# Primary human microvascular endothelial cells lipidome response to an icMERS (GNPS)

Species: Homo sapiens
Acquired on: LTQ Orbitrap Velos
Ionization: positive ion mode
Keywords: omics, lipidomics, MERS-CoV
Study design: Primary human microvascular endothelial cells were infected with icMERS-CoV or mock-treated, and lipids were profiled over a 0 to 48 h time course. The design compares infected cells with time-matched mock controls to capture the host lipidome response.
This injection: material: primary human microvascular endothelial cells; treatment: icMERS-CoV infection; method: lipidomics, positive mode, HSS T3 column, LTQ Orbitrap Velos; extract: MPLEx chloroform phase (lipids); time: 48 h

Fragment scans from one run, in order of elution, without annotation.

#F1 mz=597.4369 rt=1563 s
vs, > 70 %: 513.3434, 579.3987 | s, 30–70 %: 495.3408, 523.3358, 512.3828 | m, 10–30 %: 307.1872, 298.2836, 181.0833, 123.0408, 541.2178

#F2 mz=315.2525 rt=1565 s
vs, > 70 %: 199.0704, 101.0131 | s, 30–70 %: 99.0867 | m, 10–30 %: 217.0883, 56.9414, 297.2353 | w, ≤ 10 %: 231.1583, 259.1991, 203.1521, 149.0590

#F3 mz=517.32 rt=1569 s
vs, > 70 %: 499.4681 | s, 30–70 %: 461.4161 | m, 10–30 %: 500.3141, 459.3301, 471.4626, 481.4170 | w, ≤ 10 %: 498.4849, 443.3389, 489.4257, 457.3911

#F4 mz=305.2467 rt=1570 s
vs, > 70 %: 305.2473 | s, 30–70 %: 175.1118, 151.0754 | m, 10–30 %: 135.0805, 165.0911 | w, ≤ 10 %: 263.0468, 149.0961, 203.1430, 109.1011, 147.0804

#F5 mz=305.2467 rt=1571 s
vs, > 70 %: 175.1410 | s, 30–70 %: 287.2794 | m, 10–30 %: 135.0751, 165.1316, 151.1025, 177.1810, 149.1453, 203.1489 | w, ≤ 10 %: 163.1724, 139.1414

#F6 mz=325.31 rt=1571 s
vs, > 70 %: 325.3093 | m, 10–30 %: 109.1011, 123.1168 | w, ≤ 10 %: 97.1010, 95.0852, 111.1166, 307.2994, 137.1326, 289.2893, 149.1327

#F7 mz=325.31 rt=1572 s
vs, > 70 %: 307.2525 | m, 10–30 %: 289.2629, 123.0942, 137.0884 | w, ≤ 10 %: 165.1473, 283.2488, 269.2002, 109.0964, 149.1142, 308.2719

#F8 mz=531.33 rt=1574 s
vs, > 70 %: 419.3000 | m, 10–30 %: 475.2603, 140.1071, 265.1772, 377.3020 | w, ≤ 10 %: 404.2762, 473.3968, 309.1617, 419.1949, 204.1023

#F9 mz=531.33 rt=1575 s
vs, > 70 %: 419.2986 | s, 30–70 %: 475.3058, 513.3972 | m, 10–30 %: 473.2926 | w, ≤ 10 %: 512.5168, 514.3380, 457.2864, 471.3358, 495.4950, 404.3833

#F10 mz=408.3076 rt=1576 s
vs, > 70 %: 390.3991 | s, 30–70 %: 250.2216, 221.2067, 362.4068, 266.1823 | m, 10–30 %: 389.4685, 249.2165, 391.3763, 222.2393, 220.2558

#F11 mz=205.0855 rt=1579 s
vs, > 70 %: 149.0717 | s, 30–70 %: 135.0554 | m, 10–30 %: 187.2264 | w, ≤ 10 %: 163.1512, 177.2168, 121.1313, 95.1286

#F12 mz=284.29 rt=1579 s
vs, > 70 %: 266.2670 | s, 30–70 %: 267.2627 | m, 10–30 %: 249.2822, 228.2621 | w, ≤ 10 %: 240.2647, 200.2191, 178.1942, 227.1920

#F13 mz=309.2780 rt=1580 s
vs, > 70 %: 309.2781 | s, 30–70 %: 109.1010, 137.1324, 123.1167, 95.0852 | m, 10–30 %: 183.1379, 97.1009, 113.0595, 291.2683, 151.1480

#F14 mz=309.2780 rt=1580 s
vs, > 70 %: 291.3041 | m, 10–30 %: 165.1655, 263.2782, 273.2823, 207.2087, 183.1656, 225.2014, 179.2137 | w, ≤ 10 %: 151.1578, 137.1259

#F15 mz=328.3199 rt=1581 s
vs, > 70 %: 310.3107 | s, 30–70 %: 311.2945 | m, 10–30 %: 212.2374, 156.1747, 298.3109, 268.3000, 267.2681 | w, ≤ 10 %: 286.3103, 282.3150, 95.0852

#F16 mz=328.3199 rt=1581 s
vs, > 70 %: 310.3162 | m, 10–30 %: 311.3029 | w, ≤ 10 %: 293.2722, 300.3200, 267.2543

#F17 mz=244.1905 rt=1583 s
vs, > 70 %: 163.1481, 181.1586 | s, 30–70 %: 97.1009 | m, 10–30 %: 121.1010, 227.1643, 107.0854, 95.0852 | w, ≤ 10 %: 198.1852, 111.0802, 125.0962

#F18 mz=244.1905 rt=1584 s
vs, > 70 %: 227.1455 | m, 10–30 %: 198.1961, 181.1826 | w, ≤ 10 %: 216.1708, 226.2653, 163.1984, 209.1359

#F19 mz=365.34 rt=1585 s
vs, > 70 %: 123.1168, 109.1011 | s, 30–70 %: 307.2996, 95.0852, 323.3308, 137.1326, 151.1482 | m, 10–30 %: 347.3297, 111.1167, 165.1638

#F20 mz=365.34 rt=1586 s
vs, > 70 %: 347.3372 | m, 10–30 %: 307.2748, 123.0975, 329.3049, 297.2232, 109.0902 | w, ≤ 10 %: 151.1275, 165.1277, 309.1893, 205.1717

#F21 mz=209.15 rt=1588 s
vs, > 70 %: 191.1446 | s, 30–70 %: 173.1445, 149.0912 | m, 10–30 %: 167.0735, 163.1756 | w, ≤ 10 %: 95.1302, 147.1804, 153.1153, 166.1076, 192.1602

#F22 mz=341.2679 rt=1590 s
vs, > 70 %: 323.3448 | s, 30–70 %: 299.2167, 267.2953, 285.2548, 281.3064 | m, 10–30 %: 229.2727, 117.0421, 296.3388, 313.3610, 123.1223

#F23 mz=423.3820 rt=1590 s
vs, > 70 %: 405.3723 | s, 30–70 %: 109.1010, 123.1167, 151.1481 | m, 10–30 %: 137.1325, 387.3618, 95.0852, 97.1009, 111.1166, 163.1480

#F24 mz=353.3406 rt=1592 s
vs, > 70 %: 109.1010, 123.1167 | s, 30–70 %: 95.0852, 97.1008, 151.1481, 111.1166, 137.1326, 149.1323 | m, 10–30 %: 135.1167, 121.1012

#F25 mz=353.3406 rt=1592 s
vs, > 70 %: 335.3593 | s, 30–70 %: 317.3533 | m, 10–30 %: 151.1568, 123.1469, 109.1230, 191.1844, 309.3653, 193.2013, 233.2331 | w, ≤ 10 %: 165.1936

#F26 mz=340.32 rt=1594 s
vs, > 70 %: 298.3104, 322.3105 | m, 10–30 %: 270.2794, 97.1012, 295.2990, 109.1010, 280.2618, 312.3275 | w, ≤ 10 %: 276.0441, 111.1163

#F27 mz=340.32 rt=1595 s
vs, > 70 %: 322.2995 | s, 30–70 %: 298.2951 | m, 10–30 %: 312.3723, 323.3098, 280.3301 | w, ≤ 10 %: 282.2562, 284.2039, 268.2841, 228.2420, 265.2245

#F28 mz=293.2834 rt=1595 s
vs, > 70 %: 293.2821 | m, 10–30 %: 109.1011, 123.1168, 167.1431, 275.2734, 191.1796, 149.1326, 125.0961 | w, ≤ 10 %: 97.1009, 95.0853

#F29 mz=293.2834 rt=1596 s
vs, > 70 %: 275.2645 | s, 30–70 %: 167.1471, 191.1637 | m, 10–30 %: 123.1103, 109.1016 | w, ≤ 10 %: 137.0916, 235.2232, 97.1154, 149.1264, 179.1637

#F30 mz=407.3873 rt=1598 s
vs, > 70 %: 389.3431 | m, 10–30 %: 123.1230, 371.3486, 349.3340 | w, ≤ 10 %: 351.3053, 151.1603, 109.0897, 390.3772, 361.3359, 365.3455
